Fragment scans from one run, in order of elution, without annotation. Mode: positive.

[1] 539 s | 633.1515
633.152:100 631.571:4 358.069:6 357.071:6 356.069:10 355.072:6 311.295:4 302.062:3 299.064:4 283.265:6 266.995:4 226.053:3 225.047:4 223.063:8

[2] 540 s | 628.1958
429.088:10 371.101:20 359.029:19 357.068:20 356.070:32 355.070:100 341.018:11 299.062:38 285.010:34 281.052:21 266.999:16 225.044:18 224.065:12 223.064:54

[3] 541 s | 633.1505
633.149:100 373.101:4 361.027:4 358.068:5 357.068:16 356.071:8 355.071:10 301.061:5 299.062:5 287.008:4 285.010:4 225.057:6 224.065:5 223.063:9

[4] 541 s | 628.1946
371.101:21 359.028:26 357.068:19 356.071:37 355.070:100 341.018:9 300.064:11 299.062:38 285.010:34 281.051:19 266.999:17 225.043:19 224.065:11 223.064:49

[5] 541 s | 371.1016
368.420:39 324.328:15 299.062:41 287.007:20 286.011:14 285.010:100 283.030:20 281.051:29 268.985:18 267.999:20 266.999:75 167.056:14 149.044:19 73.047:20

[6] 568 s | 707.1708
707.168:100 371.101:4 361.031:5 360.033:4 358.068:4 357.070:15 356.070:7 355.067:10 343.012:4 301.061:4 299.063:5 285.009:5 281.052:4 223.063:6

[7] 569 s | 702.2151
430.088:10 429.087:32 371.101:27 359.029:32 357.069:25 356.070:33 355.070:100 341.019:21 299.061:37 297.083:11 285.009:21 281.050:20 225.043:16 223.063:39

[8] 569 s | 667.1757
429.087:41 361.027:22 360.029:40 359.028:100 355.073:36 342.017:29 341.017:58 311.296:47 285.011:24 239.095:30 225.044:34 221.085:26 149.044:24 147.066:21

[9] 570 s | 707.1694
707.169:100 431.087:3 361.028:5 359.029:3 358.068:4 357.069:11 356.071:8 355.069:7 301.059:4 299.063:5 287.009:3 285.010:3 225.061:3 223.064:6

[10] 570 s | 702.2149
429.089:22 371.101:26 360.029:13 359.028:36 357.068:18 356.070:37 355.070:100 341.017:20 299.062:38 285.010:28 281.051:17 266.999:12 225.044:15 223.064:38

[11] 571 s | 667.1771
429.089:28 361.028:20 360.029:31 359.028:100 355.071:26 342.017:17 341.018:53 311.295:30 299.061:18 285.010:21 239.095:24 225.042:27 221.083:25 149.045:25

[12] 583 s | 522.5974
522.596:100 298.347:5

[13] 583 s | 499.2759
499.276:100 497.382:10 497.276:5 171.010:6 162.908:6 137.011:4

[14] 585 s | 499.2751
499.275:100 497.382:7 171.015:2 153.001:3 137.011:3 121.018:3

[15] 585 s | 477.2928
366.170:7 365.166:34 363.172:3 327.111:7 310.108:10 309.105:53 271.053:7 254.046:16 253.042:100 177.013:4 153.006:2 147.118:13 105.072:3 82.947:2

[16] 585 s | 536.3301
499.275:32 421.232:14 383.179:8 366.172:23 365.167:100 327.117:5 310.110:12 309.105:86 299.307:5 283.284:4 282.279:28 254.047:9 253.042:65 147.117:6

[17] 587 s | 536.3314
499.275:24 383.178:8 381.799:9 366.167:17 365.166:75 355.068:8 310.112:11 309.107:61 299.308:23 283.285:23 282.280:100 281.298:16 254.047:8 253.043:42

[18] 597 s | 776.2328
429.089:19 372.102:10 371.100:32 360.028:9 359.029:32 357.068:20 356.070:33 355.070:100 341.019:17 300.063:10 299.062:34 285.009:17 281.051:19 223.064:29

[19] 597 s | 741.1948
415.036:34 359.028:52 355.070:26 341.018:31 300.063:29 299.062:100 282.052:17 281.052:57 239.094:28 225.043:25 221.085:21 167.056:28 149.045:38 147.065:20

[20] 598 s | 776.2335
430.089:11 429.089:27 372.102:12 371.101:37 359.028:34 357.068:23 356.071:39 355.070:100 341.018:20 299.062:41 285.009:19 281.052:17 225.045:11 223.064:36

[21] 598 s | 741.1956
415.035:30 360.028:22 359.027:48 355.070:22 341.019:28 300.063:25 299.061:100 281.052:54 239.096:29 225.043:26 221.084:19 167.056:21 149.045:42 147.065:20

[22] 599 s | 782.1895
782.190:100 431.088:3 373.101:4 372.102:3 361.026:3 358.070:7 357.069:10 356.072:9 355.070:8 301.060:4 299.062:4 285.011:3 224.064:4 223.063:4

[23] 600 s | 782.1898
782.188:100 362.025:5 361.027:7 360.030:5 359.028:6 358.072:7 357.068:14 356.072:14 355.071:9 301.055:6 300.062:6 299.063:7 284.814:5 268.998:5

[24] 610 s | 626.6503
625.039:9 624.035:83 623.033:100 560.022:7 559.025:6 542.007:10 541.009:17 540.009:7 479.001:10 394.972:4 359.032:5 331.956:6 190.900:6 125.992:5

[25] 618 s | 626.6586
625.037:9 624.031:80 623.028:100 622.028:7 542.009:6 541.009:24 540.008:5 478.998:6 477.992:5 477.000:4 355.072:5 351.959:4 332.953:4 223.062:5

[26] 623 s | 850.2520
445.120:14 429.089:27 372.105:12 371.101:47 360.029:11 359.029:30 357.069:22 356.070:29 355.070:100 341.016:12 299.062:24 285.008:11 281.051:16 223.065:21

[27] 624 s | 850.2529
445.119:11 429.089:23 372.101:11 371.101:37 360.031:9 359.029:27 357.068:18 356.071:34 355.070:100 341.018:16 299.062:32 285.009:14 281.051:15 223.063:22

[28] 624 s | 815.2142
415.035:14 359.028:20 357.066:19 356.071:34 355.070:100 341.019:13 300.064:12 299.062:56 285.008:21 281.052:25 239.095:36 225.043:16 221.085:24 149.046:21

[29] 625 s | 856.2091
856.206:100 431.085:14 373.099:16 372.100:11 371.103:15 361.027:15 359.027:16 358.070:21 357.068:51 356.071:31 355.070:46 301.061:13 299.061:21 223.064:14

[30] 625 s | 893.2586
429.089:26 372.102:15 371.100:25 359.027:26 357.067:22 356.070:41 355.070:100 341.017:19 299.062:29 285.009:14 281.051:16 239.096:15 223.065:22 149.044:14

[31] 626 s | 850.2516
445.119:10 429.089:23 372.102:12 371.100:33 360.030:9 359.029:27 357.069:20 356.071:30 355.070:100 341.017:12 299.062:28 285.009:16 281.051:17 223.064:21

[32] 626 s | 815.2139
415.038:17 359.028:23 357.070:17 356.069:39 355.071:100 341.015:14 300.062:17 299.062:48 285.009:23 281.051:24 239.095:32 225.043:18 221.085:30 149.045:22

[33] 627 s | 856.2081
856.209:100 431.087:12 373.101:14 371.102:17 361.029:13 358.069:26 357.070:53 356.071:41 355.072:44 343.016:11 301.063:13 300.061:14 299.063:17 285.011:12

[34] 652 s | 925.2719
445.121:15 430.091:13 429.090:32 372.104:20 371.101:45 359.029:31 357.069:23 356.071:39 355.070:100 341.018:17 299.061:23 285.011:16 281.050:15 223.065:22

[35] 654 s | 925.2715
445.120:19 430.089:14 429.088:34 372.102:16 371.101:49 359.029:32 357.069:23 356.070:33 355.070:100 341.018:18 299.062:28 285.010:15 281.051:13 223.064:19

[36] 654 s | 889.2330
430.088:17 429.087:42 359.029:77 357.068:23 356.071:31 355.068:100 341.019:46 299.060:51 281.052:26 239.095:42 225.043:41 221.084:37 167.057:16 149.046:20

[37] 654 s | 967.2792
431.086:16 430.090:24 429.090:28 371.102:24 359.028:26 357.068:25 356.072:32 355.071:100 342.017:10 341.017:15 299.063:28 281.053:13 239.091:16 223.063:17

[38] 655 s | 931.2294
931.224:61 929.224:100 431.085:20 373.096:33 371.101:16 362.025:16 361.028:24 358.071:40 357.070:73 356.070:45 355.069:50 300.065:25 299.066:22 223.064:15

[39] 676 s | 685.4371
685.437:100

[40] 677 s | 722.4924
686.440:29 685.437:100 664.456:5 663.454:10 608.396:7 607.392:17 552.332:7 551.331:16 497.274:2 496.271:4 495.267:15 439.199:3

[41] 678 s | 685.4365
685.436:100 685.260:1

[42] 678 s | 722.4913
686.439:32 685.436:100 664.453:4 663.455:9 608.397:3 607.390:13 552.335:6 551.328:16 496.266:2 495.268:10 439.199:3

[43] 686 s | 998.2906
445.120:16 430.088:16 429.088:39 373.099:13 372.103:27 371.100:59 359.029:26 357.069:15 356.071:43 355.070:100 341.017:13 299.060:22 285.007:13 223.064:12

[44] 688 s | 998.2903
446.121:12 445.124:18 430.089:20 429.087:39 372.100:23 371.102:49 359.027:37 357.068:21 356.071:39 355.071:100 341.018:18 299.062:25 285.010:12 223.064:18

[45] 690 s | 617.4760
617.467:3 615.580:9 561.524:7 560.523:32 559.518:100 558.014:7 540.009:22 477.989:8 475.996:5 455.985:4 413.971:4 393.978:3 351.961:4 331.954:3

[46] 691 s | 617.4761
615.581:5 561.524:6 560.521:39 559.519:100 559.442:3 558.020:9 540.009:16 477.990:6 475.995:4 457.974:2 415.974:2 413.977:5 393.974:5 289.942:2

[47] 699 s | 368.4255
368.425:100 235.133:5 80.946:7

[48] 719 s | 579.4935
579.497:100 577.382:8 576.414:5 142.936:4 107.967:4

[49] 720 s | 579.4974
579.497:100 577.396:9 577.334:9 438.253:5 80.949:8

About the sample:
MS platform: maXis
Run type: blank
Data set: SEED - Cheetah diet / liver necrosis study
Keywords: cheetah, liver, diet, food, fecal
Accession: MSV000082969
